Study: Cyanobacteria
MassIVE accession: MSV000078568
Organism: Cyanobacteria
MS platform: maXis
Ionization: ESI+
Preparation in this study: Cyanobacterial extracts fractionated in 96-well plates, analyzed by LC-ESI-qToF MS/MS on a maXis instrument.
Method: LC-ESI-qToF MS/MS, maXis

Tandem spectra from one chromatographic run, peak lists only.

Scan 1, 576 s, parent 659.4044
#MZ	I(rel)
106.9479	25
158.9611	25
184.8919	25
200.9492	26
209.0222	29
307.2212	25
310.1997	28
320.8652	25
356.8239	27
359.1844	25
415.5016	27
449.4711	26
472.1236	25
483.2124	24
495.5721	26
516.2381	25
521.2017	38
526.1852	25
536.2128	25
537.2352	28
540.1974	32
552.7806	25
581.0518	32
581.2290	26
583.2647	41
585.5979	29
599.2651	94
600.2665	100
609.2414	49
615.3059	44
619.2827	27
620.2897	49
627.2606	35
641.2724	42
642.2922	45
657.5515	27

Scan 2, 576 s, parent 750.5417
#MZ	I(rel)
217.1515	8
226.9491	12
238.9445	8
244.1675	10
317.2020	7
325.1932	8
331.1440	7
340.9224	7
364.9391	6
365.2546	6
367.3224	6
430.9120	7
496.7466	6
504.7431	7
521.2139	7
534.3876	7
560.8561	8
599.2616	7
629.5393	8
655.3057	6
664.4370	8
685.3242	7
693.3416	9
695.3459	7
696.3326	8
709.3774	100
710.3891	54
711.3803	41
712.3817	20
713.3899	8
716.4540	7
735.0052	7
746.4149	11
746.8553	9
747.9324	6
748.0358	6

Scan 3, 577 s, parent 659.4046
#MZ	I(rel)
214.1568	16
313.3199	15
319.1865	15
429.1861	15
457.1905	15
482.2005	15
483.2176	15
500.2106	21
500.2703	16
523.2017	21
535.2075	18
537.2271	36
538.2291	21
539.2079	23
540.2197	16
544.6391	15
551.3929	17
556.2833	15
571.2707	15
581.2096	22
582.2556	18
583.2266	15
583.2670	28
599.2629	100
599.3726	16
600.2687	66
601.2670	23
609.2418	17
610.2545	21
619.2908	25
627.2564	86
628.2614	21
628.9014	19
641.2715	91
642.2292	16
642.2744	31

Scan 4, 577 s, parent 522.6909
#MZ	I(rel)
94.0741	73
179.1410	83
184.8893	58
193.1932	61
220.9329	55
226.9594	66
267.1642	58
270.3327	100
327.2061	73
339.8400	58
473.0456	58
480.3569	84
488.8543	70
498.9405	69
505.3028	55
519.3267	58
520.3519	73
520.5844	61

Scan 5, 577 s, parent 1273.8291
#MZ	I(rel)
226.9534	5
227.9647	4
378.3490	3
431.1440	3
477.2179	3
498.8827	3
528.1422	4
559.2927	3
560.2729	3
573.2374	3
605.2797	4
619.2927	11
620.2918	5
621.2407	3
621.2874	5
621.9996	3
625.8813	3
629.3207	3
630.0047	3
637.2999	100
637.3992	3
637.4930	3
638.1210	4
638.3019	48
639.3066	15
643.8286	3
660.3055	4
660.7913	3
675.2626	3
703.2842	4
838.7304	3
973.4385	3
1073.7925	3
1107.6732	3
1136.7876	3
1243.2192	3

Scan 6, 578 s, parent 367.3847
#MZ	I(rel)
76.0702	71
146.0899	100
228.1030	76
252.8720	76
253.8760	73
255.1775	69
255.2124	80
274.9737	64
291.1849	91
295.1880	76
306.8383	65
310.1093	96
320.8596	67
335.1833	96
364.7992	80
365.1344	58

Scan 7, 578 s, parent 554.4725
#MZ	I(rel)
159.9660	57
186.0561	78
188.1026	81
208.1060	54
221.1342	93
226.9535	53
254.1424	66
255.1648	62
286.2152	63
311.2947	54
334.8191	79
353.1284	56
417.2524	69
420.2409	54
485.3239	63
486.9822	91
488.8809	72
542.6352	53
543.3863	63
551.3477	41
551.6307	62
551.8979	75
552.3971	100
552.4590	75
552.5837	43
552.6274	87

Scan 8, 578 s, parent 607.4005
#MZ	I(rel)
135.1209	25
158.9641	20
203.1104	28
214.9264	21
226.9501	20
263.1285	29
306.8871	18
332.9322	24
336.9331	25
362.9281	19
362.9546	19
364.3091	20
387.2522	26
390.3005	20
400.9063	21
442.2123	21
449.1768	19
459.2212	18
460.2233	35
461.2332	49
463.2330	27
472.9160	21
482.9860	18
505.2226	20
519.2450	18
532.2475	20
533.2522	19
547.2683	100
548.2695	87
549.2747	34
575.2575	29
576.2744	21
576.3757	24
576.8872	24
605.3475	32
605.4189	28

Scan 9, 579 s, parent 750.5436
#MZ	I(rel)
116.9907	7
158.9635	5
161.1131	6
185.0912	7
209.0514	5
219.0885	6
226.9576	5
228.1511	6
331.1664	6
354.7267	7
367.3065	5
400.9382	5
414.2137	8
442.2667	6
463.1748	5
494.5681	6
512.3315	6
574.2290	6
580.8469	6
602.3285	6
612.2675	6
649.4299	6
674.3377	6
676.2095	6
693.3412	13
694.3857	4
696.1031	5
709.3807	100
709.4901	5
710.3849	55
711.0653	6
711.3782	58
712.3797	22
713.3906	16
746.8428	8
748.4908	9

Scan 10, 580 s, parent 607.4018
#MZ	I(rel)
226.9576	4
288.9210	4
431.1825	6
432.2351	4
433.2498	4
434.2510	5
446.2136	6
459.2146	9
460.2254	11
461.2308	23
462.2375	11
474.2361	6
477.2270	4
487.2472	7
488.2676	5
492.2518	6
493.2651	4
503.2468	5
505.2409	6
507.9717	5
515.2403	4
516.2324	5
519.2503	8
520.2402	10
534.2650	5
535.2284	4
547.2695	100
548.2708	46
549.2724	13
550.2672	7
567.2930	4
576.2826	5
576.3919	4
578.2527	9
579.2553	5
579.2952	6

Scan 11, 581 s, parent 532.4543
#MZ	I(rel)
169.1949	32
175.1446	44
210.1109	35
219.1881	42
221.1130	32
226.9516	100
226.9830	33
243.1891	38
301.0551	37
336.8055	40
362.9614	45
377.2152	36
386.3826	43
395.2208	48
396.2332	46
423.3166	34
462.7744	38
471.7861	33
483.9212	38
487.8026	34
508.6082	40
521.8727	44
522.3682	42
529.3984	48
529.8842	72
530.1277	32
530.3868	55
530.5172	32

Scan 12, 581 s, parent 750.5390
#MZ	I(rel)
158.9639	6
167.1461	6
168.1096	7
226.9800	5
231.1114	7
242.9254	5
284.1918	7
329.2458	5
348.9040	5
391.0429	5
396.3766	5
398.9001	5
407.0521	5
407.3211	6
427.1451	7
437.1630	6
493.0549	5
498.8996	6
519.8428	6
550.7615	5
561.3651	6
562.8652	5
566.8943	5
651.4380	5
653.5880	5
685.4700	6
693.3423	8
695.3464	11
702.4628	5
709.3770	100
710.3805	52
710.8568	5
711.3796	54
712.3796	20
715.4158	5
734.4373	5

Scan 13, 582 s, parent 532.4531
#MZ	I(rel)
99.0535	49
147.0795	43
166.0879	41
226.9466	40
237.1086	52
244.8144	53
251.1435	51
263.1426	46
327.9219	45
329.2401	36
330.2572	38
341.3447	44
353.3030	47
371.6668	38
378.8436	44
430.9010	40
448.8086	40
465.2224	44
513.3528	43
513.5242	53
521.3603	60
521.8677	100
526.1765	41
529.3766	52
529.8707	51
530.3380	38
530.3763	42
530.5208	44

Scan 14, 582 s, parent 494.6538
#MZ	I(rel)
141.0614	61
158.9641	55
180.1780	65
184.8931	61
220.9383	50
226.9537	100
242.0608	78
243.2975	51
259.8896	54
270.3125	89
278.1262	54
381.1708	46
399.2575	51
414.2733	58
452.3522	51
486.8008	54
488.0747	70
489.7993	58
492.3126	51
492.5436	75
492.7924	51

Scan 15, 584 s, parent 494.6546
#MZ	I(rel)
152.1489	64
158.9580	100
168.8249	83
173.0103	50
212.0883	57
217.0869	57
226.9556	100
239.2489	79
267.1700	50
270.3160	50
288.9225	43
310.8377	50
313.2946	63
329.2530	57
346.7887	50
357.1395	69
359.2370	58
447.7767	49
463.3878	54
464.1934	49
469.2614	72
471.1209	51
473.2827	50
485.3358	50
489.8040	61
492.5502	72

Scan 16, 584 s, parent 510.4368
#MZ	I(rel)
122.0608	13
133.9919	9
163.0327	9
202.1129	13
226.9559	10
253.1752	10
271.3196	8
305.2781	9
330.2430	7
351.2045	9
358.2722	8
373.2107	10
387.3217	8
444.1338	9
444.2302	11
449.7952	9
461.7702	11
467.8228	11
469.3562	10
471.1036	9
507.3310	7
507.8858	15
508.1504	8
508.3174	13
508.4555	8
508.5805	100
508.6829	6

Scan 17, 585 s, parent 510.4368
#MZ	I(rel)
169.1977	11
173.1153	9
177.1095	11
204.9348	9
226.9503	9
227.1212	10
253.8726	10
255.1582	9
256.2591	10
271.3201	9
306.8137	9
354.8876	9
360.8649	10
362.9240	10
373.8381	8
374.8853	8
381.2843	12
397.2294	9
398.2730	9
402.8326	11
439.1544	17
439.8761	9
440.1516	12
444.8552	8
446.8853	8
453.3398	8
471.3031	11
492.5531	11
493.5497	10
499.8608	9
500.8711	11
508.1423	9
508.3370	14
508.5804	100

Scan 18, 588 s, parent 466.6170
#MZ	I(rel)
109.1010	100
170.9418	72
218.9562	72
226.9503	61
242.2798	56
265.9561	72
270.3056	79
298.9229	75
329.1856	68
355.2670	86
401.0503	65
430.2611	100
430.7648	77
463.3039	96
464.3066	61

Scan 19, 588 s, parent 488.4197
#MZ	I(rel)
108.8559	56
200.9471	58
216.9265	49
219.0681	56
308.9020	48
363.9375	60
402.8454	53
404.9287	59
424.8960	63
425.5033	55
442.1877	74
474.9915	58
477.8438	51
485.3404	100
486.2849	66
486.5072	42

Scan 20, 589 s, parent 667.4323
#MZ	I(rel)
158.9646	25
420.2292	20
421.2397	31
422.2455	73
423.2471	19
430.9062	24
450.2324	20
450.2752	22
451.2084	35
452.2189	46
465.2288	66
466.2354	35
477.2647	26
493.2208	22
501.2344	19
503.2420	68
504.2477	31
521.2859	46
522.2943	34
549.2849	100
550.2897	39
551.2637	27
554.7726	21
561.2504	38
564.2453	22
565.2823	32
566.2860	97
567.2892	82
575.2642	35
576.2651	57
593.2747	58
594.2790	24
595.2805	27
625.3252	23
649.3008	56
650.3147	29

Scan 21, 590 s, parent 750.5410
#MZ	I(rel)
105.9567	5
226.9622	5
263.1245	5
277.9119	4
285.2773	4
288.9251	4
291.8750	8
309.2694	4
310.9267	4
313.2008	5
315.8757	5
327.2212	4
341.1992	5
343.1352	4
346.2345	4
362.9324	4
364.7542	4
380.3495	4
415.2396	5
419.2225	5
463.8781	4
474.2808	4
491.3308	4
523.7627	4
544.9282	4
549.2936	4
653.3209	7
693.7072	4
709.3809	100
710.3799	35
711.3782	44
712.3790	16
713.3823	6
715.9454	4
738.9943	5
746.8581	4

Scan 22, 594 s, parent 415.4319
#MZ	I(rel)
95.0863	50
105.0655	34
107.0799	37
109.1059	53
117.0682	59
120.0907	50
145.1032	53
149.1335	35
157.1026	67
159.1159	49
161.1309	50
173.0789	36
175.1135	38
175.1504	36
184.8856	39
187.1489	46
200.1467	43
203.1786	45
215.1395	54
225.1677	36
231.1786	38
232.1811	41
253.1918	35
257.1891	85
303.2661	40
311.2879	35
330.6961	37
348.9793	44
355.3006	40
372.3283	39
379.3280	65
381.3121	39
397.3473	96
398.3439	100
412.3087	38
413.2953	64

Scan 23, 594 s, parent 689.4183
#MZ	I(rel)
148.9318	24
216.1300	22
226.9533	27
230.0455	23
235.1374	28
280.1751	31
288.1847	26
288.8843	24
390.1436	25
420.8900	24
420.9349	27
430.9179	33
439.3594	24
466.2892	30
482.3263	25
502.2204	25
503.2436	24
509.3907	28
511.2164	24
526.3519	27
533.2628	24
534.2741	28
544.2703	23
579.2978	55
580.2850	29
587.2645	31
588.2514	36
597.2480	25
598.2491	64
601.2721	68
602.2851	100
603.2131	24
603.2797	35
614.2561	41
615.2502	45
655.4529	26

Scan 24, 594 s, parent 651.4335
#MZ	I(rel)
226.9478	23
255.2094	13
266.2935	13
347.1789	12
407.2213	15
421.2393	20
423.2513	15
451.2052	12
451.8631	11
463.2094	17
485.2366	13
487.2943	13
499.2096	18
503.2396	27
504.2414	25
517.2256	22
521.2625	13
522.3197	12
549.2823	36
559.2689	100
560.2701	65
561.2733	37
577.2792	13
580.2935	13
587.2639	47
588.2655	15
589.2620	17
605.2771	14
609.5630	12
623.2714	22
625.3097	12
633.3032	43
634.3271	15
635.3026	11
648.4311	17
649.4598	18

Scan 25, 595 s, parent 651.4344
#MZ	I(rel)
226.9524	6
422.2443	9
459.2201	6
460.2173	9
473.2345	9
474.2310	10
475.2143	8
477.2180	6
485.2343	9
486.2038	7
486.2349	6
487.2122	9
487.2508	6
499.2130	7
503.2439	16
504.2482	12
505.2559	8
513.2294	6
515.2448	8
517.2200	6
531.2441	6
533.2626	7
549.2811	31
550.2843	13
559.2668	100
560.2709	40
561.2792	20
577.2780	10
578.2897	11
579.2900	12
587.2604	27
588.2631	19
605.2721	12
633.3033	21
634.3081	9
635.3177	7

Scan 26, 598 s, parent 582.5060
#MZ	I(rel)
135.0513	59
226.9530	65
227.9583	51
242.9269	92
243.1364	75
272.1922	77
283.2634	66
308.8905	58
320.8625	52
362.9263	65
369.2621	54
410.7658	72
430.9203	49
446.8185	100
446.9352	63
448.8993	37
496.9727	58
515.8765	66
524.8450	59
549.3522	63
553.3702	68
567.3729	62
579.1589	73
580.4021	39
580.8408	58

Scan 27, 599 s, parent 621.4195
#MZ	I(rel)
184.8851	4
284.8597	3
349.2238	3
431.1873	6
432.1840	4
447.2207	5
449.2279	3
456.8282	3
459.2160	9
460.2241	17
461.2307	16
462.2350	11
473.2421	8
474.2387	5
487.2463	4
491.2049	5
505.2249	8
506.2194	4
516.2607	4
519.2393	4
533.2542	12
534.2557	8
547.2622	7
561.2850	100
562.2872	46
562.3860	4
563.2888	11
565.2872	4
575.2659	5
577.2664	4
589.2815	6
593.2726	18
594.2834	12
595.2748	6
595.3451	4
606.2759	5

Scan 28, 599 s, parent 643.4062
#MZ	I(rel)
91.9784	81
107.0446	64
158.9707	78
200.9521	60
220.9326	93
226.9498	54
255.1007	70
259.9188	61
283.2668	73
313.8092	54
438.1788	72
439.1501	43
440.8443	93
442.8629	49
469.2228	66
507.1510	57
524.8361	63
528.2375	55
540.1064	100
565.7912	54
571.2565	52
571.4658	69
578.2352	72
620.3920	52
625.4225	60
640.3090	60
640.4100	81
640.5780	40
640.9582	96
643.3987	61

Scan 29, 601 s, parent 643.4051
#MZ	I(rel)
69.9125	68
96.9205	61
158.9782	55
226.9478	44
283.2668	67
339.8248	60
341.3597	45
368.8761	42
372.1545	50
431.2383	44
460.9071	46
472.2014	43
498.0334	42
502.1880	46
521.2502	43
527.2181	62
539.2264	82
539.2651	100
540.2407	37
567.6526	44
590.2825	45
599.3668	42
608.5743	43
612.4071	45
615.2780	48
615.8458	60
623.3044	42
636.1664	46
639.0554	63
639.3975	46
640.3084	46
640.9491	55
641.4670	52
641.6086	45

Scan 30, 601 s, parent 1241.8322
#MZ	I(rel)
226.9515	3
345.2343	2
522.2241	2
561.3087	3
620.2974	3
621.3049	100
622.3083	34
623.3130	13
624.2933	3
625.3328	2
643.2979	5
644.2941	3
669.1844	2
711.0850	2
1179.1831	2

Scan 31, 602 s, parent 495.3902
#MZ	I(rel)
114.1415	12
158.9619	23
226.9491	100
242.2565	14
242.2922	28
270.3173	25
282.3471	13
288.9163	15
292.9564	12
294.9422	12
316.8730	17
356.9077	12
359.1510	12
359.4377	14
362.9243	25
411.8116	12
413.9990	18
450.2652	15
453.8315	16
458.5273	13
460.8011	19
465.1079	13
468.0950	12
473.7946	13
480.5096	18
490.1353	12
491.4445	12
491.5547	12
493.5359	25

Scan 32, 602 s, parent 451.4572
#MZ	I(rel)
145.1054	22
184.8962	23
301.1385	18
387.1811	23
405.3565	18
413.2621	51
413.3418	35
413.8330	23
414.2761	27
449.3349	100

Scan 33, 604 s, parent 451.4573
#MZ	I(rel)
185.1616	23
192.0722	16
253.1158	16
301.1456	18
344.1565	19
383.0234	17
395.2693	16
413.2695	24
413.3405	46
414.2761	21
421.2247	26
431.2105	19
448.4014	19
448.5193	16
449.1601	17
449.3375	100

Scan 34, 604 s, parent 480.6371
#MZ	I(rel)
185.0073	56
188.1000	51
201.0344	54
228.2624	43
240.1214	46
242.2845	100
242.9278	33
254.2789	56
270.0078	48
367.7734	58
371.1558	53
385.2228	46
413.2644	63
424.9039	46
439.1424	44
465.2928	46
470.3020	46
477.3487	47
478.5319	47

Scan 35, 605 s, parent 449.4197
#MZ	I(rel)
128.9505	72
158.9709	86
188.0998	60
226.9476	52
229.1378	55
261.0302	75
266.1406	55
266.9559	63
292.8712	65
335.7552	54
352.8104	69
365.1373	68
376.6673	74
381.3038	94
396.3297	62
421.9351	54
430.3140	100
431.2803	62
440.2936	57
446.2844	66
447.2982	60
447.3991	68

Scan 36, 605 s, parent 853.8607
#MZ	I(rel)
108.0807	7
121.0979	7
184.8908	6
189.1245	7
194.2012	8
208.0571	7
211.1471	7
217.1547	8
224.2636	7
226.9529	20
259.1690	7
271.2073	18
290.2145	7
294.1973	7
308.8909	7
362.9270	8
387.2402	7
409.3401	13
427.3553	100
428.3603	47
429.3668	16
430.3676	7
430.9141	6
432.3926	7
451.3848	13
475.7932	9
513.9673	7
553.7081	7
580.8465	7
634.8583	7
653.5534	7
751.9984	8
767.5576	8
851.5599	9
851.6125	8
852.1465	7

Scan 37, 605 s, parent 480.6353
#MZ	I(rel)
140.0757	83
237.0877	94
242.2812	98
252.8813	85
268.3035	100
277.1356	77
303.9001	94
401.2607	81
413.2584	87
434.1196	74
435.9082	77
437.3509	94
464.5158	89
478.4879	79
478.5314	91

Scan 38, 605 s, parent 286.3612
#MZ	I(rel)
165.1843	5
199.8763	6
207.0939	6
219.0471	6
220.9358	6
243.8819	5
266.2802	5
269.2136	5
284.1620	7
284.2941	100

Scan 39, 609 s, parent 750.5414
#MZ	I(rel)
147.1135	5
226.9551	10
227.9464	5
249.1675	5
267.1150	5
301.2126	5
321.2050	8
351.0669	6
369.1897	5
375.2048	8
397.9075	6
414.7802	6
426.1919	5
454.8064	5
487.2054	5
498.8866	5
524.8217	6
528.4526	5
537.3957	5
555.3709	5
581.1145	7
581.3640	5
612.8969	5
653.3079	5
693.3341	6
693.3853	6
695.3433	5
709.3782	100
710.3818	31
711.3790	61
712.3818	35
713.3915	6
731.4335	5
747.8335	5
748.5394	6
750.5377	8

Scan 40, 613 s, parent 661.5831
#MZ	I(rel)
180.0688	43
216.9171	39
226.9535	41
252.8796	69
253.2293	39
294.9449	50
298.3445	38
303.1504	41
304.1635	59
310.1789	40
323.2194	41
339.2678	43
378.2287	41
389.8520	49
407.2760	75
421.2959	43
430.9093	38
456.8309	49
458.8465	46
482.3253	41
482.8104	48
517.4145	43
547.3882	41
560.3948	41
574.4084	47
575.4065	62
615.4190	100
616.4218	41
625.3482	42
625.8608	53
631.1633	43
643.4723	63
657.5520	49
658.3512	65
659.2537	56
659.4536	45
